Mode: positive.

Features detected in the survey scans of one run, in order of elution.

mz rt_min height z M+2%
1053.1306 6.33 6.0e4 2 -
663.3890 6.33 5.8e4 - -
701.3761 6.33 5.0e4 1 -
179.1437 6.33 4.7e4 - -
337.2757 6.33 4.6e4 - -
401.3405 6.33 4.3e4 - -
467.3320 6.33 3.6e4 1 -
563.3020 6.33 3.3e4 - -
457.3329 6.33 2.6e4 - -
581.3119 6.33 2.6e4 - -
472.3800 6.33 2.3e4 - -
482.3272 6.36 1.5e5 1 -
367.1964 6.36 1.4e5 1 -
746.5666 6.36 6.9e4 1 16
291.2334 6.36 6.6e4 - -
272.2599 6.36 6.5e4 - -
526.2959 6.36 4.5e4 1 -
544.3421 6.36 4.1e4 1 -
474.3965 6.36 3.8e4 - -
376.3104 6.36 2.9e4 - -
531.3352 6.36 2.8e4 - -
458.3660 6.36 2.6e4 - -
542.3248 6.39 1.7e5 - -
569.4808 6.39 1.6e5 - -
277.2177 6.39 1.3e5 1 -
520.4366 6.39 1.3e5 - -
627.5343 6.39 9.3e4 - -
104.1072 6.39 9.3e4 - -
702.5404 6.39 7.5e4 1 13
618.3113 6.39 4.2e4 - -
591.4628 6.39 4.0e4 1 -
558.2983 6.39 3.1e4 - -
600.4711 6.39 2.8e4 - -
253.2174 6.39 2.4e4 - -
484.3449 6.42 1.8e5 1 9
293.2491 6.42 1.7e5 1 -
552.4140 6.42 1.4e5 - -
658.5139 6.42 8.1e4 1 -
480.3531 6.42 5.9e4 1 -
365.3132 6.42 5.8e4 - -
556.4454 6.42 3.7e4 - -
554.4277 6.42 2.7e4 - -
442.3716 6.42 2.5e4 - -
334.3122 6.42 2.4e4 - -
435.3565 6.42 2.3e4 - -
339.2914 6.45 1.6e5 1 -
460.2850 6.45 1.2e5 1 -
614.4872 6.45 8.3e4 1 15
411.3637 6.45 7.6e4 1 -
450.3602 6.45 5.5e4 - -
450.4082 6.45 4.9e4 1 -
512.4175 6.45 4.6e4 - -
393.3537 6.45 3.5e4 - -
493.2954 6.45 3.2e4 - -
429.3478 6.45 2.7e4 - -
549.2537 6.45 2.5e4 - -
413.3461 6.45 2.5e4 - -
570.4610 6.48 8.9e4 1 -
343.1963 6.48 8.5e4 - -
366.3144 6.48 6.1e4 - -
393.2423 6.48 4.2e4 1 -
468.3907 6.48 4.0e4 - -
422.3474 6.48 3.1e4 - -
451.3640 6.48 3.0e4 - -
516.2433 6.48 2.3e4 - -
397.3136 6.48 2.3e4 - -
288.2913 6.50 1.8e5 1 -
508.3875 6.50 8.7e4 1 -
477.1864 6.50 8.5e4 1 -
526.4339 6.50 5.8e4 1 -
508.3429 6.50 4.7e4 1 -
396.3142 6.50 4.2e4 - -
461.2088 6.50 4.1e4 - -
270.2807 6.50 3.1e4 - -
426.3245 6.50 2.5e4 - -
319.1963 6.53 1.5e5 1 -
263.2383 6.53 1.5e5 1 -
281.2490 6.53 1.4e5 1 -
411.2441 6.53 9.7e4 - -
697.4071 6.53 7.8e4 1 -
245.2277 6.53 6.3e4 - -
657.5448 6.53 5.0e4 - -
408.3138 6.53 4.4e4 - -
681.4293 6.53 3.4e4 1 58
616.3497 6.53 3.4e4 - -
502.4279 6.53 3.2e4 1 -
323.2599 6.53 3.1e4 - -
351.3388 6.53 2.9e4 - -
539.3203 6.53 2.6e4 - -
394.3341 6.53 2.6e4 - -
507.2426 6.56 7.8e4 - -
359.2603 6.56 6.4e4 - -
482.4062 6.56 6.1e4 1 -
395.2616 6.56 4.6e4 - -
451.2391 6.56 4.2e4 - -
491.2768 6.56 4.2e4 - -
155.0109 6.56 4.1e4 - -
366.3382 6.56 3.6e4 - -
364.2988 6.56 2.8e4 - -
335.2599 6.59 1.8e5 1 -
360.3279 6.59 8.9e4 1 -
261.2227 6.59 8.7e4 1 -
640.3423 6.59 5.0e4 - -
295.2647 6.59 4.5e4 - -
243.2120 6.59 4.5e4 - -
285.2226 6.59 4.3e4 - -
336.2919 6.59 4.2e4 - -
395.3322 6.59 4.1e4 - -
417.3392 6.59 3.9e4 - -
357.2809 6.59 3.2e4 - -
498.4295 6.59 3.1e4 - -
441.3383 6.59 2.9e4 - -
285.2431 6.59 2.6e4 - -
424.3074 6.59 2.6e4 - -
666.3579 6.62 8.3e4 - -
464.3611 6.62 5.4e4 - -
625.3321 6.62 5.4e4 1 -
419.3540 6.62 5.1e4 - -
437.3663 6.62 4.9e4 - -
435.3500 6.62 4.6e4 1 -
377.3249 6.62 4.4e4 - -
438.3785 6.62 4.3e4 - -
439.3639 6.62 4.1e4 - -
402.3028 6.62 4.0e4 - -
466.3332 6.62 3.2e4 - -
546.3588 6.62 2.4e4 - -
370.3338 6.62 2.3e4 - -
404.3206 6.62 2.3e4 - -
317.0581 6.62 2.3e4 - -
403.3074 6.62 2.3e4 - -
475.2992 6.65 1.2e5 1 -
506.4080 6.65 1.1e5 1 14
533.3537 6.65 8.0e4 - -
391.3285 6.65 5.6e4 - -
512.3785 6.65 4.4e4 - -
1099.6305 6.65 2.9e4 2 -
677.3756 6.65 2.8e4 - -
468.3480 6.65 2.5e4 - -
533.2589 6.65 2.5e4 - -
688.3520 6.68 1.9e5 1 11
184.0751 6.68 1.1e5 - -
247.0590 6.68 8.1e4 - -
363.1741 6.68 8.1e4 - -
419.2379 6.68 6.5e4 - -
385.3448 6.68 4.4e4 - -
369.2122 6.68 3.6e4 - -
502.3504 6.68 2.9e4 - -
364.3213 6.68 2.3e4 - -
104.1072 6.70 1.8e5 - -
991.6777 6.70 1.6e5 - -
496.5646 6.70 7.9e4 - -
594.3111 6.70 7.5e4 1 -
515.3173 6.70 5.6e4 - -
496.9458 6.70 3.9e4 - -
497.0251 6.70 3.5e4 - -
496.9965 6.70 3.3e4 - -
267.6490 6.70 3.3e4 - -
415.3572 6.70 3.3e4 1 -
496.9730 6.70 3.2e4 3 -
280.2652 6.70 3.0e4 - -
328.2866 6.70 3.0e4 - -
496.8945 6.70 2.8e4 - -
496.8160 6.70 2.8e4 - -
496.8425 6.70 2.6e4 - -
252.2701 6.70 2.5e4 - -
455.3736 6.70 2.3e4 - -
372.2919 6.73 9.2e4 1 -
444.3701 6.73 4.4e4 - -
246.0985 6.73 4.2e4 - -
410.3434 6.73 3.0e4 - -
804.4689 6.73 2.7e4 - -
279.2333 6.76 1.7e5 1 -
362.3076 6.76 1.4e5 1 -
293.2491 6.76 1.0e5 - -
907.5836 6.76 3.9e4 1 -
826.4506 6.76 3.0e4 1 -
862.5222 6.76 2.8e4 1 -
420.3522 6.76 2.8e4 - -
327.2336 6.76 2.8e4 - -
476.2464 6.79 1.2e5 1 -
534.2991 6.79 1.1e5 1 12
493.2722 6.79 1.1e5 - -
653.5497 6.79 9.5e4 1 -
492.2431 6.79 5.9e4 - -
476.2746 6.79 4.9e4 - -
617.4788 6.79 3.9e4 1 -
454.3530 6.79 3.4e4 - -
345.2117 6.79 3.0e4 - -
1024.7374 6.79 2.7e4 1 -
551.3843 6.82 1.8e5 1 -
379.3341 6.82 1.6e5 - -
522.4523 6.82 1.3e5 - -
529.4968 6.82 1.0e5 - -
397.3446 6.82 7.3e4 1 -
464.3610 6.82 6.9e4 - -
620.3267 6.82 6.0e4 - -
299.2596 6.82 5.4e4 - -
393.3502 6.82 5.1e4 1 -
627.3709 6.82 5.0e4 - -
455.3970 6.82 4.9e4 1 -
